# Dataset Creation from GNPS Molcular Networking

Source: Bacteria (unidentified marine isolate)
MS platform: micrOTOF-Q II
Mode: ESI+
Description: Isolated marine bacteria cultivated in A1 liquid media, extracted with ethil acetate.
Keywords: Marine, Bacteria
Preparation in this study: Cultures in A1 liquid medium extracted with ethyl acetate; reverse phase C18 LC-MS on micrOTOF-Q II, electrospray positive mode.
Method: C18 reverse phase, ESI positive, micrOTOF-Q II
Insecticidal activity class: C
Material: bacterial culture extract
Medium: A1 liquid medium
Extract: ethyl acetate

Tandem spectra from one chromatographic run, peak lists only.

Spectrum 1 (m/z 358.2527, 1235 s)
91.054(9) 95.081(27) 105.066(12) 107.083(20) 109.099(28) 111.040(10) 121.094(5) 265.217(100) 266.215(22) 278.239(6) 283.229(33) 284.231(6) 294.241(69) 295.244(8) 296.246(6) 322.234(13) 340.248(16) 341.245(8)

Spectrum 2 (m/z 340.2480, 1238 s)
97.089(13) 117.101(12) 120.083(13) 264.266(12) 280.256(29) 281.276(20) 282.322(13) 294.246(32) 296.289(100) 304.219(14) 306.272(14) 321.189(20) 322.143(49) 323.134(26) 324.245(35) 324.337(19) 325.174(17) 338.254(18)

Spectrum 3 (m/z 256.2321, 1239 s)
91.049(49) 93.068(17) 95.082(58) 96.078(40) 105.067(100) 106.070(16) 107.083(49) 109.096(55) 115.049(13) 119.084(39) 120.083(13) 121.096(34) 123.097(15) 126.032(16) 131.083(20) 143.082(13) 154.060(16) 196.207(56)

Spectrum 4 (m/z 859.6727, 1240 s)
257.205(7) 381.232(7) 387.193(6) 401.168(6) 415.150(7) 418.149(6) 441.331(100) 442.346(60) 443.319(20) 444.306(12) 452.320(6) 478.292(8) 483.383(8) 506.379(7) 510.271(9) 608.237(6) 612.898(6) 844.379(9)

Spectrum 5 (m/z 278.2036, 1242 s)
96.076(14) 97.078(12) 98.937(7) 105.069(9) 123.111(11) 131.084(12) 138.175(5) 167.053(9) 203.071(8) 257.080(12) 259.152(16) 261.199(16) 278.205(100)

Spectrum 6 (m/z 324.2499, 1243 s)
93.066(46) 95.082(40) 105.066(100) 109.074(33) 115.061(50) 118.064(23) 123.086(41) 125.019(79) 130.048(43) 131.091(28) 166.139(40) 261.172(36) 264.279(46) 280.259(46) 287.194(40) 288.199(46) 304.135(36) 322.699(39)

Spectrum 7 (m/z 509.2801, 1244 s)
98.982(4) 105.069(4) 107.086(3) 109.098(2) 339.284(47) 340.282(8) 414.298(100) 415.302(25) 416.303(5) 474.319(10) 475.303(5) 492.328(4) 509.285(3)

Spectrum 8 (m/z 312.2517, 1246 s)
107.081(100) 111.081(42) 119.035(43) 121.098(83) 122.105(46) 123.114(49) 258.087(51) 260.229(51) 266.301(40) 270.315(49) 271.164(45) 277.177(74) 278.233(80) 294.207(82) 295.240(74) 296.012(44) 296.238(47) 309.131(40)

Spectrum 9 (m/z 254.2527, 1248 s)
91.052(55) 92.058(8) 93.069(32) 95.081(30) 97.069(18) 103.055(9) 105.067(100) 107.084(29) 109.096(8) 117.065(20) 119.086(51) 121.098(33) 123.114(17) 131.082(12) 133.106(32) 144.088(9) 159.109(11) 161.125(22)

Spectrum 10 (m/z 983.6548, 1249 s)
339.275(20) 340.269(15) 414.299(96) 415.300(60) 416.299(24) 474.305(24) 475.328(15) 476.305(22) 492.326(100) 493.328(96) 494.321(27) 495.319(12) 511.314(11) 514.299(15) 533.297(26) 536.282(46) 566.332(22) 567.319(14)

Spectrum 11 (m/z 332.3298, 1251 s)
91.050(14) 92.053(2) 105.033(1) 240.267(1) 332.330(100)

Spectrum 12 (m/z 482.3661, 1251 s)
69.024(15) 97.064(17) 99.078(81) 115.071(49) 117.087(40) 157.128(32) 175.962(19) 265.106(19) 273.225(23) 285.233(17) 290.141(32) 291.197(17) 303.233(21) 318.207(14) 345.226(16) 451.138(38) 465.342(100) 480.468(15)

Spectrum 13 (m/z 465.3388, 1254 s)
107.083(19) 119.084(27) 121.076(14) 268.188(16) 307.180(13) 310.224(20) 333.247(12) 369.287(15) 377.295(14) 383.230(15) 395.290(74) 396.312(14) 397.302(100) 411.295(69) 413.309(67) 414.309(26) 415.313(81) 463.318(13)

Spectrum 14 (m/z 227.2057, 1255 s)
95.083(100) 99.095(11) 105.030(31) 107.085(44) 108.087(27) 109.020(13) 109.099(50) 110.099(25) 111.001(26) 112.954(20) 119.079(17) 125.121(14) 135.089(22) 151.148(16) 225.142(20)

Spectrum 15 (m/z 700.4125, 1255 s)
109.024(23) 127.044(18) 130.048(11) 299.260(63) 300.270(12) 317.265(100) 318.269(31) 350.233(10) 353.290(11) 367.107(20) 369.319(11) 371.213(11) 387.323(20) 445.318(39) 467.304(11) 503.310(27) 685.523(15) 698.499(11)

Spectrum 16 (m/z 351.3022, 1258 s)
95.079(100) 96.046(30) 107.089(39) 110.058(28) 113.119(36) 117.068(32) 121.092(33) 136.933(37) 154.087(28) 265.186(57) 278.230(29) 281.241(28) 283.172(32) 299.189(28) 309.093(29) 317.241(37) 333.284(32) 349.221(51)

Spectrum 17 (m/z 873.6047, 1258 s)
109.100(61) 351.293(33) 363.303(61) 364.306(51) 369.304(71) 381.312(26) 382.323(45) 399.332(56) 400.341(36) 417.323(73) 418.340(32) 452.375(100) 453.369(43) 454.355(52) 467.280(29) 840.697(71) 841.686(58) 857.586(30)

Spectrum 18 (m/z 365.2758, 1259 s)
99.070(40) 105.071(47) 112.037(34) 116.066(46) 121.100(36) 123.129(41) 142.082(38) 207.103(37) 287.043(31) 289.216(36) 295.230(100) 303.151(39) 304.114(36) 304.257(45) 306.213(55) 321.290(34) 349.269(32) 363.265(36)

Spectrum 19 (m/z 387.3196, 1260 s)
91.049(17) 93.066(10) 102.052(26) 105.073(18) 109.097(11) 119.080(16) 120.062(14) 129.068(10) 324.286(12) 351.303(79) 352.298(25) 353.276(11) 369.318(100) 370.144(48) 370.304(77) 371.139(38) 371.278(13) 385.276(11)

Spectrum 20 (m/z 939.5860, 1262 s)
368.203(16) 369.206(12) 370.209(5) 459.302(2) 481.286(82) 482.289(100) 483.292(37) 484.298(8)

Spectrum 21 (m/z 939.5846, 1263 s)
368.201(22) 369.206(15) 370.209(5) 459.306(2) 481.286(86) 482.290(100) 483.290(46) 484.290(5)

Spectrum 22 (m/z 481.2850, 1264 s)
99.079(1) 115.071(2) 117.093(1) 157.122(2) 268.145(1) 368.200(17) 369.201(3) 370.205(1) 409.304(2) 410.322(1) 427.328(1) 428.317(1) 465.338(4) 479.298(1) 481.287(100)

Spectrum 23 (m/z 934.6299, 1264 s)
368.203(16) 459.303(12) 460.308(13) 461.310(7) 481.285(100) 482.279(3)

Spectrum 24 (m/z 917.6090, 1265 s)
328.205(11) 329.204(8) 368.202(35) 369.215(11) 414.312(9) 444.299(13) 445.289(18) 459.306(65) 460.305(29) 461.294(27) 462.174(10) 463.247(12) 481.286(100) 482.285(48) 483.288(20) 497.265(13) 498.276(13) 512.290(10)

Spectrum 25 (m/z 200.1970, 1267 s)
105.063(25) 113.045(45) 117.066(100) 125.066(48) 129.066(55) 139.094(52) 142.064(51) 144.135(43) 167.113(44)

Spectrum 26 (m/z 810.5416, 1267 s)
268.165(4) 281.059(3) 292.057(3) 355.251(4) 357.291(3) 362.196(3) 368.202(30) 369.215(13) 374.225(8) 378.326(4) 429.201(3) 457.307(3) 459.306(9) 460.277(6) 470.294(3) 481.286(100) 482.285(39) 483.282(8)

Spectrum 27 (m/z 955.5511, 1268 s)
301.225(9) 315.804(9) 369.201(9) 459.290(10) 473.162(9) 481.282(30) 482.289(25) 497.261(76) 498.264(100) 499.260(70) 500.260(16) 501.183(9) 520.183(19) 520.319(14) 521.276(10) 522.303(11) 522.446(9) 597.329(9)

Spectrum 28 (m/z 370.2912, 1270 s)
100.074(25) 105.062(43) 121.116(25) 137.046(22) 256.217(27) 269.241(25) 277.214(44) 283.263(100) 291.289(25) 294.236(28) 310.236(30) 329.137(22) 334.300(24) 335.293(32) 336.322(31) 350.314(30) 352.245(57) 368.302(57)

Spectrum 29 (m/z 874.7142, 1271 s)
349.288(35) 350.290(24) 365.325(40) 366.318(21) 367.293(100) 368.299(69) 369.312(25) 385.309(53) 386.312(59) 438.347(31) 439.357(51) 454.387(25) 455.377(25) 459.307(24) 533.277(19) 858.684(69) 859.681(64) 860.694(24)

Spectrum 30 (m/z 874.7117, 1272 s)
349.281(39) 365.318(25) 366.328(48) 367.300(100) 368.300(70) 384.319(32) 385.310(63) 386.319(79) 418.142(39) 438.352(71) 439.363(47) 440.369(28) 454.375(28) 455.370(30) 459.310(67) 481.285(25) 858.671(38) 859.708(30)

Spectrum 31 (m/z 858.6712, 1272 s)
276.114(33) 303.093(31) 349.286(34) 350.295(44) 367.296(100) 368.306(75) 385.315(56) 386.311(34) 387.334(33) 404.330(44) 438.356(68) 439.372(50) 440.349(32) 481.285(74) 482.311(32) 842.666(50) 843.646(42) 844.684(32)

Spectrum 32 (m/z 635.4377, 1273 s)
98.093(21) 133.095(3) 138.052(2) 396.318(5) 397.331(5) 400.285(2) 553.378(3) 556.398(2) 571.389(3) 573.400(11) 585.407(40) 586.410(19) 587.404(6) 603.413(100) 604.417(33) 605.413(9) 633.321(2) 635.441(44)

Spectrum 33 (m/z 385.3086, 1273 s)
95.084(11) 102.064(9) 105.067(31) 107.078(9) 109.107(10) 117.062(13) 283.240(11) 293.230(12) 297.253(9) 298.234(8) 320.249(9) 349.294(29) 352.246(10) 365.314(100) 366.320(76) 367.301(89) 368.289(11) 383.331(25)

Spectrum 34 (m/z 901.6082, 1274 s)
273.161(12) 340.144(17) 368.192(18) 369.205(17) 398.287(13) 399.271(14) 412.334(20) 429.293(27) 445.344(15) 459.295(90) 474.233(17) 481.289(100) 482.286(83) 483.292(66) 497.252(17) 497.429(12) 515.291(12) 562.170(12)

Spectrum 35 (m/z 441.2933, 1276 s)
117.091(30) 120.079(22) 122.078(21) 133.090(33) 271.154(27) 280.151(24) 282.223(29) 320.213(20) 327.181(25) 328.204(31) 350.289(21) 355.195(32) 368.299(100) 375.313(21) 381.135(22) 386.309(69) 387.304(29) 424.256(32)

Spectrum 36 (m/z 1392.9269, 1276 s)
413.299(12) 414.302(3) 441.295(11) 459.305(100) 460.307(32) 461.311(5) 476.331(15) 477.331(5) 481.287(79) 482.290(11) 917.603(17) 918.603(9) 919.608(3) 934.627(22) 935.628(12) 936.631(4) 939.584(38) 940.586(12)

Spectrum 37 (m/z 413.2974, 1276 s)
105.080(61) 107.055(59) 111.051(81) 121.102(60) 125.093(51) 171.129(67) 254.142(49) 267.209(58) 276.155(54) 285.187(59) 288.142(54) 294.090(55) 295.135(51) 339.178(51) 355.191(49) 379.254(49) 397.305(93) 411.298(100)

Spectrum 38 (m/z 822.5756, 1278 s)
91.054(9) 273.238(10) 309.266(9) 315.080(8) 316.103(9) 317.115(9) 368.207(39) 368.308(18) 393.402(8) 459.312(36) 481.283(100) 482.291(35) 484.099(8) 721.399(8) 805.531(16) 806.537(16) 807.336(9) 822.572(94)

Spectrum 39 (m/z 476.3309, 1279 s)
109.106(4) 186.154(3) 214.147(4) 292.256(4) 328.211(100) 329.217(17) 330.210(5) 333.171(4) 339.246(5) 345.241(6) 347.233(3) 413.302(81) 414.300(14) 415.333(4) 441.298(9) 442.279(4) 459.299(27) 460.310(4)

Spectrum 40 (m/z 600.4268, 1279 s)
101.055(100) 102.057(17) 111.039(17) 119.086(19) 126.095(10) 275.187(17) 285.234(11) 297.148(14) 299.148(20) 301.210(10) 309.204(18) 501.310(10) 503.264(19) 512.321(12) 513.391(10) 583.391(24) 584.424(14) 600.427(33)

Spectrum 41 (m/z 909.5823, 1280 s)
328.203(6) 367.206(6) 368.188(22) 379.692(6) 435.475(7) 451.270(17) 453.275(10) 454.208(7) 459.307(100) 460.299(11) 476.359(9) 477.317(7) 481.289(82) 482.289(9) 515.255(7) 569.192(7) 595.805(6) 794.749(6)

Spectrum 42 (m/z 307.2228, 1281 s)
91.045(3) 101.059(5) 105.031(3) 109.059(3) 109.146(1) 119.091(2) 139.136(1) 250.135(1) 271.302(2) 273.176(1) 274.182(1) 279.016(2) 287.034(1) 288.188(5) 290.102(3) 305.320(4) 307.223(100)

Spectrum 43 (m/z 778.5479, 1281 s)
316.116(4) 326.272(16) 344.299(6) 368.208(25) 369.201(7) 412.285(4) 437.290(4) 438.311(7) 451.300(8) 462.246(5) 464.270(4) 481.286(43) 482.290(14) 497.277(5) 498.257(5) 761.532(15) 762.527(6) 778.547(100)

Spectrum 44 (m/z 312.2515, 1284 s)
93.067(17) 95.082(48) 96.086(21) 99.040(23) 105.069(27) 107.076(21) 109.094(45) 111.096(17) 138.127(19) 155.145(17) 253.208(18) 268.245(15) 277.274(19) 279.186(22) 293.205(20) 310.148(18) 310.337(16) 312.251(100)

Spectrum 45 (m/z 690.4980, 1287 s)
112.073(2) 130.036(2) 309.189(2) 317.262(2) 326.266(18) 327.270(13) 330.261(4) 344.256(4) 366.265(5) 374.233(3) 441.251(2) 480.243(2) 547.317(3) 673.470(39) 674.469(21) 675.466(5) 688.490(3) 690.496(100)

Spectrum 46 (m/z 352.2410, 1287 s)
103.073(22) 105.043(3) 119.065(5) 144.088(3) 261.230(3) 262.179(3) 267.106(3) 274.181(3) 277.213(9) 287.135(4) 306.195(3) 309.317(3) 310.348(3) 333.334(3) 334.234(9) 335.240(7) 336.362(3) 352.244(100)

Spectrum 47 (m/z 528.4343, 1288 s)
98.984(3) 111.047(5) 118.083(3) 121.093(2) 154.082(5) 278.122(2) 338.358(2) 339.293(27) 340.275(2) 374.239(2) 384.337(4) 475.286(3) 510.413(3) 511.416(4) 512.399(2) 526.303(4) 526.450(15) 528.435(100)

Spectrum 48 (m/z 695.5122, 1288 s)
122.095(2) 130.034(3) 276.708(2) 326.256(3) 338.278(3) 350.226(4) 352.244(35) 353.237(11) 363.143(2) 366.259(100) 367.263(26) 368.224(3) 391.237(2) 410.203(3) 441.296(4) 552.496(4) 692.494(4) 693.459(5)

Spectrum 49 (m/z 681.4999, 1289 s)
130.039(6) 285.103(7) 326.268(12) 334.242(10) 337.230(17) 343.274(5) 350.215(6) 352.242(100) 353.016(5) 353.247(32) 354.253(5) 366.259(29) 368.212(6) 388.243(6) 433.281(5) 504.334(5) 679.402(24) 681.499(5)

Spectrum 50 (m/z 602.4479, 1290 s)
101.054(31) 270.042(10) 283.267(7) 290.902(7) 293.177(11) 303.184(7) 305.207(10) 371.225(6) 410.248(7) 415.247(23) 434.271(6) 453.329(11) 459.283(26) 585.416(92) 586.424(45) 600.328(6) 600.506(7) 602.443(100)

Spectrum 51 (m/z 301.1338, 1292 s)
86.051(4) 88.066(3) 92.054(3) 103.051(3) 106.083(5) 117.057(4) 128.059(4) 199.124(3) 200.120(4) 256.110(4) 258.095(4) 265.061(3) 265.212(14) 282.282(3) 283.117(3) 284.275(4) 299.370(3) 301.134(100)

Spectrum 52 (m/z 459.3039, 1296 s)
126.089(3) 132.100(4) 186.148(12) 187.149(2) 214.141(4) 246.164(2) 328.211(100) 329.212(11) 330.205(3) 345.236(5) 413.299(35) 414.301(10) 457.339(3)

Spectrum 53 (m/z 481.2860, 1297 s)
108.078(1) 274.064(1) 367.220(1) 368.204(16) 369.212(4) 373.391(1) 411.322(2) 412.323(1) 429.330(1) 456.136(1) 479.281(2) 481.287(100)

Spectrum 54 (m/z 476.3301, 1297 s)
125.021(3) 186.152(7) 246.167(3) 310.192(3) 328.210(100) 329.209(20) 335.175(2) 345.209(5) 346.226(2) 403.277(3) 413.299(66) 414.304(14) 441.298(17) 443.321(2) 459.303(13) 460.283(3) 473.294(2) 474.375(3)

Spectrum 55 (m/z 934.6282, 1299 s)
368.204(15) 459.304(8) 460.308(11) 461.312(4) 481.285(100) 482.291(3)

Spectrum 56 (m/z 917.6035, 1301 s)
106.094(24) 307.108(20) 367.258(21) 368.213(38) 379.044(21) 394.111(21) 445.290(21) 459.290(30) 460.298(49) 461.303(46) 463.266(26) 469.260(25) 481.283(100) 482.316(21) 483.300(39) 497.259(24) 515.252(30) 551.972(23)

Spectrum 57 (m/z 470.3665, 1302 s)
117.081(10) 127.142(8) 131.065(8) 133.083(49) 142.926(6) 236.150(6) 283.222(6) 327.201(76) 328.213(8) 343.113(6) 365.299(6) 376.251(6) 409.298(19) 451.297(7) 453.338(100) 454.346(24) 455.333(8) 468.287(29)

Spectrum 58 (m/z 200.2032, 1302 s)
94.967(25) 95.069(54) 99.007(26) 102.086(100) 111.114(18) 116.097(28)

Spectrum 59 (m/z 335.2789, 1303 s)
91.055(23) 95.081(28) 122.113(30) 152.089(26) 159.110(21) 259.162(43) 265.224(20) 273.102(24) 273.221(30) 286.070(34) 300.071(24) 300.176(27) 305.102(22) 307.164(22) 316.197(21) 317.209(62) 319.274(100) 333.184(32)

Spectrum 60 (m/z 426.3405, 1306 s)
117.082(6) 123.109(5) 133.083(9) 265.183(6) 283.174(54) 284.188(5) 315.198(8) 348.241(6) 372.270(5) 374.270(9) 390.286(6) 406.266(6) 407.273(10) 408.343(11) 409.309(100) 410.214(8) 410.313(19) 424.258(11)

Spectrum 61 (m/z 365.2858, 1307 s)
98.086(62) 106.059(43) 110.095(46) 121.094(60) 133.103(79) 135.025(43) 262.105(49) 267.037(51) 279.179(100) 285.064(43) 300.903(43) 304.186(89) 308.130(44) 321.210(65) 330.391(57) 332.291(45) 346.361(57) 348.267(57)

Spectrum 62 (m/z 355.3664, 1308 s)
95.085(2) 109.070(2) 114.065(3) 116.064(2) 137.126(2) 255.082(2) 296.212(3) 319.251(3) 324.324(98) 325.327(29) 326.393(2) 336.250(2) 338.347(14) 339.343(3) 355.363(100)

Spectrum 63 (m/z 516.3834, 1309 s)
104.104(20) 270.066(1) 288.080(1) 294.115(2) 303.982(1) 329.741(1) 367.185(1) 389.207(1) 396.282(1) 404.138(2) 433.228(1) 497.357(1) 498.361(1) 501.347(2) 502.206(1) 513.411(2) 514.419(5) 516.384(100)

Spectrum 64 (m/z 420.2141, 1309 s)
97.057(6) 111.050(6) 128.058(7) 131.080(7) 271.190(7) 278.155(6) 292.070(6) 302.095(20) 309.130(6) 365.320(6) 382.315(6) 383.326(9) 384.317(7) 402.278(7) 404.223(8) 418.151(9) 418.363(16) 420.217(100)

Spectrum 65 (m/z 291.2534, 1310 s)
90.999(15) 96.918(66) 107.076(38) 109.058(100) 111.042(73) 120.059(46) 121.018(24) 133.071(55) 156.083(57) 251.051(68) 259.198(53) 260.078(16) 272.171(82) 275.251(34) 277.206(53) 289.176(43) 289.293(23)

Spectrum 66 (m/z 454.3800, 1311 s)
95.073(3) 105.071(4) 107.081(5) 119.083(2) 143.082(2) 281.224(4) 293.214(5) 365.320(17) 366.329(4) 383.325(100) 384.330(20) 385.326(4) 399.328(2) 401.343(40) 402.336(12) 419.322(3)

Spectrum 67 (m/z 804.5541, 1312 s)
139.178(40) 264.102(50) 270.206(45) 283.183(59) 293.096(49) 300.153(41) 357.357(43) 358.352(60) 360.355(47) 385.842(41) 407.270(48) 453.301(65) 465.244(100) 467.129(42) 476.225(85) 476.350(48) 500.240(46) 516.346(41)

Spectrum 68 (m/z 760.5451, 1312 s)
97.056(7) 105.967(7) 270.040(7) 296.691(7) 326.094(7) 337.226(7) 389.285(9) 398.231(7) 399.152(8) 420.215(10) 421.195(8) 460.260(7) 465.241(15) 743.498(7) 743.767(7) 744.528(10) 758.412(10) 760.538(100)

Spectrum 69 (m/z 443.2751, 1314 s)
103.093(15) 112.065(15) 117.069(14) 119.115(14) 140.097(17) 285.188(14) 312.173(93) 327.183(14) 340.309(15) 341.312(32) 378.231(20) 382.274(14) 395.201(18) 397.275(30) 424.342(16) 440.384(22) 441.409(100) 443.275(21)

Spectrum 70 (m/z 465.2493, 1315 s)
91.052(16) 97.062(12) 273.097(14) 274.099(13) 307.154(15) 320.237(22) 321.250(18) 334.174(15) 336.240(13) 352.171(100) 383.183(15) 403.185(21) 407.240(13) 434.207(13) 447.274(22) 448.272(30) 463.177(18) 463.297(34)

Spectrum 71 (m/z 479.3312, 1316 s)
85.059(14) 284.124(14) 315.188(14) 318.165(15) 327.179(19) 335.232(21) 353.239(47) 360.139(15) 371.256(100) 373.256(18) 376.193(15) 386.229(14) 389.242(13) 390.222(16) 443.315(26) 462.292(29) 463.323(16) 477.259(26)

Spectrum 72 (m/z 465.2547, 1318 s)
88.029(14) 119.083(13) 132.076(13) 263.199(13) 300.189(15) 302.187(16) 334.215(17) 341.203(14) 352.164(100) 368.783(14) 369.204(21) 393.329(14) 408.306(20) 416.022(15) 417.283(23) 439.440(15) 447.317(22) 463.221(65)

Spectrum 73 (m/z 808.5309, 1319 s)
130.061(7) 352.165(30) 353.169(17) 353.264(6) 366.264(7) 367.248(16) 401.253(7) 423.305(10) 464.944(6) 465.255(100) 466.259(56) 466.413(7) 467.271(19) 469.239(11) 481.283(14) 497.300(7) 503.241(8) 680.388(7)

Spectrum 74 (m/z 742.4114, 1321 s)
95.081(8) 278.163(9) 288.192(6) 306.116(6) 308.212(7) 351.259(6) 366.279(6) 383.300(12) 384.270(6) 401.289(100) 402.282(26) 429.208(8) 433.202(8) 436.234(8) 443.207(6) 540.211(6) 740.367(7) 740.505(12)
